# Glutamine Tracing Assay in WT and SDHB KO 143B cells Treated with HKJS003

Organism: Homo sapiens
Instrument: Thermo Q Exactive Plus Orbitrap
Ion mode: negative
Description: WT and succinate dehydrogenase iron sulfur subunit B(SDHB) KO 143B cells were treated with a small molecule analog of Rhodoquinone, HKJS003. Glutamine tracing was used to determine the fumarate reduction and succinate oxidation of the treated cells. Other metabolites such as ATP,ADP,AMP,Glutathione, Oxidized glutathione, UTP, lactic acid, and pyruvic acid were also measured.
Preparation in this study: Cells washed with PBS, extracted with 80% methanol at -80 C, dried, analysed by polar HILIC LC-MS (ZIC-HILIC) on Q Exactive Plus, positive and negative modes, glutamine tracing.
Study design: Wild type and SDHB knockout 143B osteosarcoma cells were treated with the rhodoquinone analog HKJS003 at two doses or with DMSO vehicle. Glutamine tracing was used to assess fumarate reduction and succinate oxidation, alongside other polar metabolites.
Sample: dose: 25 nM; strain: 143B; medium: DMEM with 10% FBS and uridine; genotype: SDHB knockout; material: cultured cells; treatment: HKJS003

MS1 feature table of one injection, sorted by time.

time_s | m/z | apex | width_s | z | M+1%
201 | 76.003 | 1.7e5 | 13 | - | -
201 | 117.020 | 9.3e4 | 6 | - | -
201 | 188.057 | 8.2e4 | 9 | - | -
201 | 147.030 | 8.1e4 | 15 | - | -
201 | 104.024 | 8.0e4 | 7 | - | -
201 | 115.014 | 8.0e4 | 10 | - | -
201 | 158.081 | 7.3e4 | 47 | - | -
201 | 155.035 | 7.2e4 | 10 | - | -
201 | 159.030 | 7.0e4 | 15 | - | -
201 | 172.070 | 7.0e4 | 7 | - | -
201 | 107.037 | 6.9e4 | 19 | - | -
201 | 243.100 | 6.9e4 | 3 | - | -
201 | 76.987 | 6.8e4 | 17 | - | -
201 | 160.062 | 6.6e4 | 13 | - | -
201 | 158.035 | 6.4e4 | 13 | - | -
201 | 143.035 | 6.3e4 | 10 | - | -
201 | 255.101 | 5.9e4 | 4 | - | -
201 | 199.073 | 5.7e4 | 16 | - | -
201 | 205.073 | 5.6e4 | 12 | - | -
201 | 148.062 | 5.2e4 | 13 | - | -
201 | 100.998 | 5.1e4 | 7 | - | -
201 | 137.046 | 5.0e4 | 10 | - | -
202 | 177.041 | 7.4e4 | 22 | - | -
203 | 117.928 | 7.3e4 | 125 | - | -
205 | 165.077 | 3.1e5 | 16 | - | -
205 | 137.082 | 5.8e4 | 16 | - | -
206 | 178.902 | 7.6e4 | 131 | - | -
206 | 124.990 | 7.4e4 | 12 | - | -
208 | 146.027 | 1.0e5 | 18 | - | -
211 | 122.966 | 6.7e4 | 86 | - | -
211 | 377.137 | 5.0e4 | 32 | - | -
212 | 185.111 | 5.5e4 | 67 | - | -
214 | 376.134 | 2.3e5 | 44 | - | -
214 | 117.055 | 1.5e5 | 44 | - | -
215 | 121.028 | 3.0e5 | 51 | - | -
215 | 455.115 | 2.0e5 | 36 | - | -
215 | 139.075 | 9.5e4 | 19 | - | -
215 | 456.106 | 7.8e4 | 29 | - | -
215 | 99.008 | 5.0e4 | 15 | - | -
215 | 238.108 | 1.1e5 | 63 | - | -
